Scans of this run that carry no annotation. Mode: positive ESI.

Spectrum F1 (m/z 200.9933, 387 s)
[159.9684: 100, 155.9745: 66, 115.9778: 63, 158.9541: 59, 177.9810: 56, 184.0940: 43, 160.0030: 41, 176.9542: 36, 158.0923: 35, 160.9735: 35, 112.9605: 28, 159.9422: 24, 148.9686: 24, 114.9556: 23, 190.0181: 23, 137.1314: 21, 130.9661: 21, 182.9580: 17, 176.9731: 16, 158.9839: 8]

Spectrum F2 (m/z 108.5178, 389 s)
[77.9995: 100, 87.0035: 86, 96.0092: 68, 94.9479: 44, 81.9951: 38, 90.9527: 38, 86.0047: 34]

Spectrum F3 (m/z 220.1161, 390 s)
[188.0006: 100, 164.9852: 30, 211.2024: 27, 81.0684: 25, 97.0909: 13, 139.9617: 13, 111.1122: 12, 125.0979: 12, 146.9708: 12, 154.9892: 12, 188.0524: 12, 163.0765: 11, 161.0533: 10, 197.9263: 10, 201.0215: 10, 191.0046: 9, 113.9622: 9, 131.9723: 9, 217.9588: 9, 195.0449: 6, 160.9740: 5, 188.1667: 4]

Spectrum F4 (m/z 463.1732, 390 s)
[440.1530: 100, 458.1697: 75, 381.1194: 74, 441.1576: 51, 435.1489: 30, 422.1678: 24, 417.1417: 23, 380.1111: 22, 459.1675: 21, 102.0922: 19, 191.9839: 19, 442.1810: 18, 461.3996: 18, 443.8039: 17, 461.3004: 17, 327.1613: 16, 283.0576: 16, 308.8347: 16, 397.1246: 15, 323.0455: 15, 381.2814: 14, 216.0414: 13]

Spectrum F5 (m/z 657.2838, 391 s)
[454.2409: 100, 286.0532: 42, 455.2437: 30, 268.0449: 15, 456.2493: 7, 287.0556: 5]

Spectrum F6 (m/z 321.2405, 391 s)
[321.2397: 100, 285.2432: 13, 238.8369: 11, 239.0769: 10, 298.8890: 10, 221.1504: 9, 258.1125: 9, 97.1054: 9, 260.0867: 8, 97.9697: 8, 297.8933: 8, 256.8536: 7, 297.8651: 7, 286.0719: 7, 195.8914: 6, 208.0035: 6, 259.0444: 6, 141.9562: 6, 305.1642: 6, 279.8527: 5, 151.1446: 5, 192.8340: 5]

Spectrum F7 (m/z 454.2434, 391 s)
[454.2431: 100, 286.0529: 37, 268.0457: 32, 184.0746: 23, 287.0575: 21, 173.0074: 14, 187.0262: 12, 205.0148: 11, 452.1325: 10, 185.9906: 10, 348.9977: 10, 373.2080: 9, 430.2205: 9, 371.2100: 9, 427.4893: 9, 393.1212: 9, 413.1660: 9, 271.1256: 9, 246.8815: 9, 213.2301: 9, 215.0935: 8, 411.1781: 8]

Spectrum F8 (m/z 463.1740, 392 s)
[385.2918: 100, 440.1542: 42, 381.1228: 24, 441.1551: 24, 458.1683: 17, 417.1427: 15, 459.1646: 14, 435.1431: 13, 386.2924: 13, 380.1001: 13, 241.1334: 12, 178.1295: 12, 294.2015: 11, 400.1246: 10, 418.1444: 10, 297.1371: 10, 442.1587: 10, 355.0708: 9, 294.0159: 9, 460.1634: 9, 397.1037: 9, 85.1034: 9]

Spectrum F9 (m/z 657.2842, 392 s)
[454.2395: 100, 286.0550: 51, 455.2434: 23, 268.0432: 20, 212.0151: 9, 287.0632: 7, 487.1422: 4, 288.0471: 4, 269.1602: 3, 456.2440: 3, 239.0435: 3, 194.0634: 3, 420.1446: 3, 507.9121: 3]

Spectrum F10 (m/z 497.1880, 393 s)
[417.2316: 100, 497.1903: 45, 373.2016: 23, 418.2357: 20, 419.2299: 17, 415.2336: 14, 420.2292: 9, 374.2025: 8, 285.1488: 8, 303.1639: 7, 347.1867: 7, 416.2419: 7, 427.9700: 6, 122.0107: 5, 366.6668: 5, 375.2022: 5, 204.9982: 5, 249.0448: 5, 217.0821: 4, 316.9700: 4, 389.2711: 4, 329.8638: 4]

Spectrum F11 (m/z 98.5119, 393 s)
[87.0037: 100, 96.0077: 18, 77.0052: 14, 88.0043: 10, 77.9984: 10, 88.9991: 9, 82.9373: 7]

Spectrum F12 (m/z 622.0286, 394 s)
[622.0305: 100, 321.2371: 20, 540.0096: 9, 619.4457: 6, 393.9664: 6, 353.1831: 4, 333.9563: 4, 323.2592: 4, 283.1529: 4, 475.9902: 4, 340.2206: 4, 413.9788: 3, 415.9579: 3, 329.9431: 3, 285.9520: 3, 238.9240: 3, 267.9438: 3, 248.9144: 3, 321.2776: 3, 494.7249: 3, 619.3940: 3, 141.1590: 3]

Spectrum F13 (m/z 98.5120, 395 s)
[87.0034: 100, 90.0053: 70, 90.9405: 48, 83.0847: 41, 81.9397: 28]

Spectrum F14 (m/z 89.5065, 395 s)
[87.0044: 100, 87.5068: 16, 89.5065: 16]

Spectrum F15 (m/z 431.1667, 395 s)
[113.9637: 100, 403.1431: 70, 211.9329: 66, 371.1946: 63, 408.1447: 56, 287.1691: 53, 270.1496: 52, 367.1215: 48, 385.1346: 41, 372.1849: 39, 426.1600: 37, 229.9438: 33, 431.1620: 32, 369.1856: 32, 406.1515: 31, 193.9171: 29, 269.1598: 25, 288.1637: 24, 328.1932: 24, 329.1946: 23, 131.9750: 21, 310.1303: 19]

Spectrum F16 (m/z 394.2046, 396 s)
[371.1870: 100, 353.1810: 48, 372.1918: 32, 394.2065: 24, 329.1749: 19, 266.2722: 16, 109.9815: 15, 221.0265: 14, 350.1576: 14, 208.1020: 14, 141.9590: 13, 150.0313: 12, 334.1504: 12, 351.1629: 12, 355.0952: 12, 269.1508: 11, 359.1668: 11, 191.0388: 11, 259.1338: 11, 85.0990: 10, 122.0612: 10, 305.3156: 10]

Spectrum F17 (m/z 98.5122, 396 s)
[77.9999: 100, 87.0036: 84, 90.9471: 37, 82.9993: 37, 96.9990: 32, 93.8836: 20]

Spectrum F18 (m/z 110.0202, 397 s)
[87.0054: 100, 99.0084: 30, 77.9975: 21, 97.0098: 20, 99.9481: 18]

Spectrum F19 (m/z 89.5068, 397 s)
[87.0040: 100, 77.9981: 27, 82.9959: 21, 79.0001: 10]

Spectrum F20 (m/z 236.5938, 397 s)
[224.1371: 100, 167.9909: 99, 151.9815: 97, 116.9683: 95, 148.9307: 92, 172.9802: 82, 208.9551: 79, 175.9530: 73, 232.9828: 73, 230.9390: 61, 211.9624: 60, 210.9536: 58, 220.1735: 58, 213.0356: 48, 196.0007: 47, 179.9625: 41, 234.1458: 38]

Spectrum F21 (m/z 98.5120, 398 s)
[87.0042: 100, 96.0074: 59, 77.9964: 28, 82.9939: 21, 90.9473: 18]

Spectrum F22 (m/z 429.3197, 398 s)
[429.3202: 100, 371.1848: 13, 353.1765: 11, 427.2245: 9, 407.1612: 4, 330.1323: 3, 394.2041: 3, 223.0777: 3, 416.6503: 3, 226.0428: 3, 355.3240: 2, 365.1425: 2, 178.9308: 2, 287.1745: 2, 390.1611: 2, 411.2485: 2, 375.2159: 2, 173.0494: 2, 408.3080: 2, 385.1299: 2, 386.1569: 2, 233.0733: 2]

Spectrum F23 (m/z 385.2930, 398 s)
[385.2919: 100, 345.1384: 6, 383.3220: 6, 361.2334: 4, 235.0932: 4, 369.2628: 4, 343.2426: 4, 341.2532: 4, 344.1397: 3, 301.0316: 3, 199.1114: 3, 217.9520: 3, 306.2323: 3, 383.3603: 3, 317.1341: 3, 365.3224: 3, 366.2336: 3, 159.0174: 3, 163.0314: 3, 360.1764: 3, 367.2589: 3, 241.0077: 3]

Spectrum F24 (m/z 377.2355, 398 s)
[105.0019: 100, 166.0876: 44, 363.3111: 43, 214.9601: 40, 338.1865: 40, 215.9842: 35, 175.0204: 34, 145.0823: 33, 226.0498: 32, 123.0101: 30, 191.0383: 29, 199.8951: 29, 361.2365: 29, 93.0230: 27, 119.0167: 27, 357.1911: 27, 133.9233: 26, 252.0883: 26, 241.2140: 25, 296.8452: 24, 354.1720: 23, 166.9158: 23]

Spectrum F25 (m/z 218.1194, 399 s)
[185.9830: 100, 113.9630: 60, 123.1184: 24, 131.9724: 24, 186.9685: 20, 176.0968: 17, 144.9532: 15, 187.9824: 15, 193.9579: 14, 156.1409: 13, 196.9640: 13, 128.9580: 13, 202.0329: 12, 137.9592: 12, 154.9907: 11, 164.9880: 10, 205.9526: 10, 183.9859: 10, 186.0111: 9, 206.0385: 8, 149.9564: 8, 149.1368: 7]

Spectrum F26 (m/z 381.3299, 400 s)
[381.3306: 100, 363.3087: 17, 129.0531: 12, 221.1906: 7, 282.2720: 7, 218.8660: 6, 269.8494: 6, 361.2582: 6, 333.6858: 5, 144.9918: 5, 338.1710: 5, 364.3139: 5, 341.1375: 5, 258.9674: 5, 342.2278: 5, 315.1655: 4, 379.2816: 4, 210.9544: 4, 211.1180: 4, 239.0869: 4, 197.0429: 4, 365.3295: 4]

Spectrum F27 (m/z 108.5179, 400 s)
[90.9509: 100, 87.0055: 60, 100.9434: 40]

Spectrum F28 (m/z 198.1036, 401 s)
[185.9832: 100, 113.9630: 88, 183.9881: 16, 85.1000: 13, 111.9658: 9, 186.9860: 8, 131.9706: 8, 144.9548: 6, 147.9850: 6, 187.9895: 6, 154.9904: 5, 157.9756: 5, 176.9602: 4, 109.0765: 4, 163.9670: 4, 133.9831: 4, 175.9675: 4, 148.0181: 4, 83.0856: 3, 132.0224: 3, 187.9446: 3, 143.9772: 3]

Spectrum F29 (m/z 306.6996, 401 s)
[162.9679: 100, 204.9789: 91, 234.9889: 88, 85.1016: 76, 253.0045: 45, 174.9661: 39, 241.1215: 37, 239.1105: 26, 186.9646: 26, 235.9876: 24, 259.1394: 24, 236.9959: 24, 121.0143: 22, 276.0181: 22, 113.1344: 18, 242.1297: 17, 277.1503: 14, 144.9563: 13, 135.9270: 13, 180.9781: 13, 216.9784: 13, 172.9729: 13]

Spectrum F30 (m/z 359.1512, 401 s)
[190.9632: 100, 359.1509: 45, 208.9709: 35, 331.1511: 20, 172.9521: 15, 146.9720: 14, 130.9418: 12, 297.2760: 9, 123.1134: 9, 103.0217: 9, 357.1542: 9, 149.1290: 9, 189.9502: 9, 187.0071: 8, 148.9537: 8, 192.8901: 8, 213.0410: 8, 256.1621: 8, 354.1913: 7, 95.0509: 7, 191.9798: 7, 357.2680: 7]

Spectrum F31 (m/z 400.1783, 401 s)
[359.1501: 100, 190.9657: 77, 360.1495: 26, 377.1568: 25, 376.1537: 23, 400.1777: 14, 207.9684: 13, 331.1557: 12, 208.9720: 11, 378.1659: 10, 146.9727: 10, 189.9569: 10, 172.9509: 9, 176.9794: 8, 162.9681: 7, 313.1360: 7, 375.1663: 7, 239.1109: 5, 156.9794: 5, 241.1245: 5, 357.1667: 5, 218.0238: 5]

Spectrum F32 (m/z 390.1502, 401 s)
[180.9340: 100, 349.1230: 66, 198.9451: 47, 367.1350: 36, 162.9244: 23, 182.9330: 21, 368.1338: 18, 390.1526: 18, 221.9678: 15, 350.1305: 15, 369.1303: 14, 351.1206: 9, 120.9152: 8, 207.0990: 8, 283.1501: 7, 367.3026: 7, 329.1754: 7, 163.0297: 6, 164.9236: 6, 355.3024: 6, 348.1311: 6, 151.0181: 6]

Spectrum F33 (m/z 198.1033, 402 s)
[185.9857: 100, 113.9647: 30, 186.9883: 29, 131.9701: 12, 177.0911: 9, 183.9934: 7, 179.1120: 7, 158.9973: 7, 154.9965: 7, 158.9604: 6, 115.9633: 6, 180.1431: 5, 111.9657: 5, 172.0423: 5, 185.9575: 5, 144.9586: 4, 111.1157: 4, 114.9649: 4, 143.9791: 4, 102.9481: 4, 155.9875: 4]

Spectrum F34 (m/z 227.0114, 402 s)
[113.9629: 100, 185.9857: 65, 204.9915: 27, 181.9454: 26, 99.9696: 25, 149.9837: 23, 111.1168: 23, 154.9916: 21, 202.9827: 21, 127.9716: 20, 186.9535: 19, 115.9610: 19, 114.9794: 18, 188.0521: 18, 180.9876: 18, 131.9720: 17, 86.1132: 16, 170.9830: 16, 204.9647: 14, 157.9944: 12, 213.0050: 8, 184.1553: 7]

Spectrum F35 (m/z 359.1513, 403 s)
[190.9609: 100, 359.1502: 96, 207.9740: 26, 193.9347: 25, 249.9640: 23, 239.1093: 19, 125.0613: 18, 281.2599: 17, 155.0291: 15, 146.9760: 15, 188.9920: 15, 120.9995: 15, 107.0491: 15, 299.2534: 14, 129.0338: 14, 301.2223: 14, 300.2580: 14, 334.9164: 14, 171.9467: 13, 156.9723: 12, 170.9620: 12, 210.1893: 12]

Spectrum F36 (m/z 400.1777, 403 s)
[359.1511: 100, 190.9616: 51, 376.1706: 25, 377.1614: 23, 172.9514: 21, 361.1451: 15, 360.1512: 15, 207.9697: 14, 208.9712: 12, 348.9861: 10, 148.9522: 9, 380.3188: 9, 380.1323: 9, 203.9666: 8, 264.2589: 8, 142.9942: 8, 131.9688: 8, 357.0050: 8, 112.9723: 7, 345.1703: 7, 171.0348: 7, 295.1386: 7]

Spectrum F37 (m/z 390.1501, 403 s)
[367.1315: 100, 182.9328: 98, 349.1254: 91, 180.9375: 79, 369.1298: 78, 359.2116: 54, 349.2151: 49, 337.0039: 39, 283.1458: 38, 350.1257: 37, 148.0931: 37, 223.9379: 36, 102.9868: 33, 133.0302: 31, 327.1959: 30, 282.0374: 29, 149.0077: 28, 257.1688: 27, 352.1876: 27, 267.0887: 26, 198.9454: 25, 351.1165: 25]

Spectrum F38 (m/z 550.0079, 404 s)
[526.9836: 100, 538.5002: 80, 115.9587: 60, 527.5112: 51, 528.9934: 36, 441.2744: 35, 539.0059: 34, 309.8602: 30, 526.0123: 30, 548.3198: 28, 394.9857: 25, 230.8716: 25, 539.5057: 25, 213.0522: 24, 225.1100: 23, 153.0119: 23, 237.1650: 23, 239.0008: 23, 187.9446: 22, 351.9619: 22, 133.9732: 21, 487.9781: 21]

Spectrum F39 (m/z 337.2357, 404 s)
[153.0218: 100, 135.0104: 62, 337.2362: 53, 321.2142: 41, 136.0150: 28, 278.0245: 20, 169.2026: 18, 335.2939: 18, 187.9815: 16, 227.9753: 15, 243.0638: 15, 333.1865: 14, 335.2146: 14, 307.1545: 13, 322.2042: 13, 260.0731: 13, 297.1154: 13, 300.0785: 13, 314.8427: 13, 212.8266: 12, 111.0807: 12, 280.2622: 11]

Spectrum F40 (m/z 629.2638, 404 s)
[343.1906: 100, 311.2581: 44, 549.3071: 43, 550.3105: 24, 184.0738: 19, 552.1608: 15, 249.0482: 15, 551.3071: 15, 351.2826: 15, 297.9148: 14, 373.1576: 14, 285.8790: 14, 292.2365: 14, 205.9840: 13, 344.2020: 13, 543.2236: 13, 331.9381: 13, 581.2472: 12, 461.2530: 12, 520.9209: 12, 336.2953: 11, 302.2418: 11]

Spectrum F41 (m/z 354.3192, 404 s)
[354.3200: 100, 331.3045: 97, 352.2595: 39, 102.0525: 33, 273.0255: 26, 119.0701: 25, 99.0629: 24, 311.1000: 24, 331.9133: 23, 351.9496: 23, 285.2609: 22, 314.1318: 22, 309.9239: 21, 178.9481: 21, 315.1242: 21, 331.2085: 20, 247.2355: 19, 219.0129: 19, 332.2937: 19, 137.9633: 18, 336.2260: 16, 331.8150: 16]

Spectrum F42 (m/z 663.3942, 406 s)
[343.1904: 100, 344.1973: 14, 345.1869: 11, 583.4444: 6, 330.2127: 4, 491.2392: 3, 543.3805: 3, 563.1371: 3]

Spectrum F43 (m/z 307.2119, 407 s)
[121.0125: 100, 305.2470: 93, 239.1117: 59, 139.0758: 51, 207.1232: 50, 147.0780: 43, 191.0699: 41, 156.1202: 40, 113.9622: 39, 92.0533: 35, 284.8770: 35, 214.8673: 35, 142.9570: 34, 138.9646: 34, 141.9587: 33, 305.2137: 33, 180.9557: 32, 282.8860: 31, 302.0004: 31, 303.1846: 31, 137.0063: 30, 223.1165: 29]

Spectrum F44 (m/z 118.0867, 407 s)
[118.0877: 100, 91.0528: 40, 108.0238: 13, 113.9645: 3]

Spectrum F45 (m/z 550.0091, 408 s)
[526.9984: 100, 115.9600: 36, 165.1235: 24, 151.1113: 21, 509.1884: 19, 527.4984: 19, 364.2047: 18, 507.0132: 18, 517.9895: 18, 162.9973: 18, 538.4924: 17, 263.9615: 16, 208.0023: 15, 539.4836: 15, 511.1010: 15, 518.5237: 15, 382.7560: 15, 423.1589: 15, 299.0843: 15, 526.5108: 15, 507.0961: 14, 492.0596: 14]

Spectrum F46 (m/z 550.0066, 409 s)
[526.9895: 100, 115.9600: 80, 538.4995: 47, 527.4973: 33, 520.6130: 24, 538.0027: 22, 156.9890: 21, 547.1372: 21, 527.9875: 21, 530.6622: 20, 339.1932: 20, 417.1388: 20, 543.9703: 20, 384.1887: 19, 532.3438: 18, 207.0962: 18, 306.2734: 17, 409.0862: 17, 117.9573: 17, 476.2818: 16, 339.2566: 16, 537.4963: 16]

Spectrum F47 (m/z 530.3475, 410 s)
[530.3549: 100, 189.1124: 53, 171.0966: 40, 337.1977: 38, 87.0463: 36, 134.1057: 33, 133.0997: 33, 184.0735: 28, 182.1614: 27, 499.2678: 26, 492.1532: 23, 487.0839: 22, 375.3816: 22, 101.0270: 22, 511.3560: 21, 190.1132: 20, 300.9953: 20, 239.1271: 19, 253.0936: 19, 432.2131: 19, 337.2590: 18, 373.8747: 18]

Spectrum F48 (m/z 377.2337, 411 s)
[119.0155: 100, 139.0057: 95, 120.9945: 66, 307.1910: 54, 191.0339: 46, 356.1945: 23, 209.0445: 18, 102.9863: 17, 377.2300: 15, 103.0432: 13, 189.0653: 12, 85.1000: 10, 244.1232: 10, 282.2585: 10, 176.0063: 9, 227.9586: 9, 185.0783: 9, 193.0243: 9, 360.1168: 9, 279.1238: 9, 209.8098: 9, 170.9112: 9]

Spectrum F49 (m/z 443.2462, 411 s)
[443.2458: 100, 385.1936: 34, 166.0652: 15, 339.2012: 12, 195.0970: 12, 292.0642: 12, 353.2770: 12, 353.1781: 11, 301.8319: 11, 119.0858: 11, 289.1074: 10, 191.1032: 10, 264.9407: 10, 385.2760: 9, 207.0153: 9, 374.2148: 9, 178.9254: 9, 228.0982: 9, 168.9616: 9, 310.9635: 9, 237.1114: 8, 184.0690: 8]

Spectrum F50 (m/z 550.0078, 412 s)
[527.9950: 100, 526.9891: 87, 229.9180: 74, 528.9949: 66, 538.5056: 46, 281.2174: 45, 101.0695: 43, 117.9599: 42, 281.9286: 40, 152.0771: 37, 539.0032: 36, 174.9941: 36, 166.9409: 36, 232.9220: 34, 291.1970: 33, 235.1144: 33, 351.3568: 31, 525.9897: 31, 115.9603: 31, 299.2557: 31, 485.4724: 31, 508.9850: 31]

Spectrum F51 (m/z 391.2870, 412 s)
[198.9463: 100, 182.9344: 73, 180.9350: 65, 349.1230: 53, 373.2845: 49, 391.2902: 49, 367.1318: 43, 200.9428: 39, 136.9246: 27, 134.9229: 25, 368.1376: 24, 369.1293: 23, 120.9944: 22, 115.0578: 18, 104.9987: 17, 374.2704: 17, 351.1144: 16, 169.1933: 14, 221.9658: 14, 208.1020: 14, 192.9654: 14, 273.1801: 14]

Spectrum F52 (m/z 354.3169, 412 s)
[354.3162: 100, 331.3047: 67, 332.2138: 57, 313.2847: 46, 332.3025: 40, 131.0886: 27, 300.1571: 25, 242.0745: 25, 131.9992: 22, 205.0379: 22, 314.9820: 21, 352.3074: 21, 138.0656: 21, 330.3084: 21, 168.9900: 19, 263.1991: 19, 205.1940: 18, 308.3087: 18, 314.2064: 18, 335.2911: 18, 263.2588: 18, 294.1141: 18]

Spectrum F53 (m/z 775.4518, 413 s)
[399.2189: 100, 184.0732: 60, 600.8179: 36, 340.2845: 26, 313.1888: 25, 495.3739: 25, 773.5506: 24, 530.2927: 23, 401.2260: 23, 694.0155: 22, 186.0762: 22, 648.4359: 21, 703.3406: 21, 399.1500: 21, 423.9180: 20, 736.0409: 19, 285.1751: 19, 446.1953: 19, 482.0493: 19, 730.2728: 18, 751.0050: 18, 86.0951: 18]

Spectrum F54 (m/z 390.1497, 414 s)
[180.9352: 100, 198.9451: 92, 349.1226: 80, 367.1299: 67, 182.9362: 25, 369.1355: 24, 350.1275: 22, 134.9287: 16, 390.1531: 14, 221.9649: 13, 283.1539: 12, 181.9370: 11, 200.9497: 11, 207.0986: 10, 152.9335: 9, 333.2856: 9, 351.1180: 8, 136.9286: 8, 368.1392: 8, 149.0232: 7, 135.0111: 7, 167.0176: 7]

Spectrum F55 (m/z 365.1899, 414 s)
[319.1561: 100, 342.1725: 74, 301.1469: 73, 283.1351: 58, 324.1606: 42, 281.1189: 28, 320.1626: 24, 299.1329: 20, 302.1473: 18, 365.1887: 16, 284.1379: 13, 279.1020: 12, 343.1763: 10, 337.1637: 9, 326.1605: 9, 300.1314: 8, 325.1684: 7, 341.1758: 6, 344.1681: 6, 197.0232: 6, 317.1539: 5, 153.0352: 5]

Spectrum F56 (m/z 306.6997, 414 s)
[303.1900: 100, 285.1750: 74, 241.1293: 73, 259.1332: 73, 188.9845: 70, 128.9609: 53, 265.0667: 51, 271.0634: 48, 195.1532: 45, 291.2535: 39, 107.0630: 37, 239.1086: 36, 260.1265: 33, 223.8905: 32, 231.0462: 31, 242.0504: 29, 281.8802: 28, 303.1508: 27, 225.0974: 26, 265.1220: 25, 260.2133: 24, 262.1357: 23]

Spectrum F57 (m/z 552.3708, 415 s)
[529.3528: 100, 301.1454: 93, 283.1352: 89, 319.1587: 80, 511.3430: 71, 552.3712: 46, 342.1738: 27, 281.1205: 26, 530.3538: 25, 526.9988: 24, 284.1351: 22, 299.1297: 21, 512.3478: 21, 546.3504: 20, 343.1715: 20, 324.1585: 20, 320.1570: 18, 365.1875: 14, 302.1466: 12, 282.1351: 11, 337.1654: 11, 531.3605: 11]

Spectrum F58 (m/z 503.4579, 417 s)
[503.4564: 100, 430.3636: 16, 123.1150: 15, 501.2813: 11, 431.3522: 6, 472.9640: 6, 456.2475: 6, 113.9641: 5, 483.3739: 5, 437.0490: 5, 464.2047: 5, 372.9725: 5, 415.1829: 5, 433.1993: 4, 242.0177: 4, 364.3259: 4, 448.7623: 4, 293.1149: 4, 185.1201: 4, 266.1304: 4, 225.9474: 4, 226.2257: 4]

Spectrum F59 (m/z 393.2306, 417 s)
[135.0129: 100, 207.0330: 66, 120.9958: 52, 193.0151: 38, 102.9843: 34, 113.1348: 23, 393.2303: 19, 225.0449: 17, 283.1529: 15, 184.0737: 12, 352.1917: 12, 337.7182: 12, 203.8961: 12, 131.0009: 11, 247.0773: 11, 347.1310: 11, 280.1618: 10, 391.2643: 10, 136.0180: 10, 167.1735: 10, 295.1289: 9, 209.0365: 9]

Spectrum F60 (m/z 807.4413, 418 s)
[415.2102: 100, 184.0718: 26, 416.2180: 23, 417.2103: 11, 804.5029: 6, 653.0976: 6, 805.6696: 6, 523.2719: 5, 596.2333: 5, 418.2191: 5, 804.6754: 5, 804.4107: 5, 804.5706: 5, 265.2660: 4, 763.5242: 4, 791.9006: 4, 336.9769: 4, 560.7391: 4, 657.1997: 4, 664.8980: 4, 346.8749: 4, 451.3004: 4]

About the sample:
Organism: Homo sapiens
Acquired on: maXis
Preparation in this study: Saliva extracted with methanol-water (4:1); reverse-phase C18 LC-MS/MS, positive electrospray ionisation, maXis QTOF; features processed with MZmine2 and GNPS.
Material: saliva
Method: C18 reverse phase, ESI positive, maXis
Extract: methanol-water (4:1)
Dentition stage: Mixed
Clinical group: severe dental caries
Project: Children Saliva
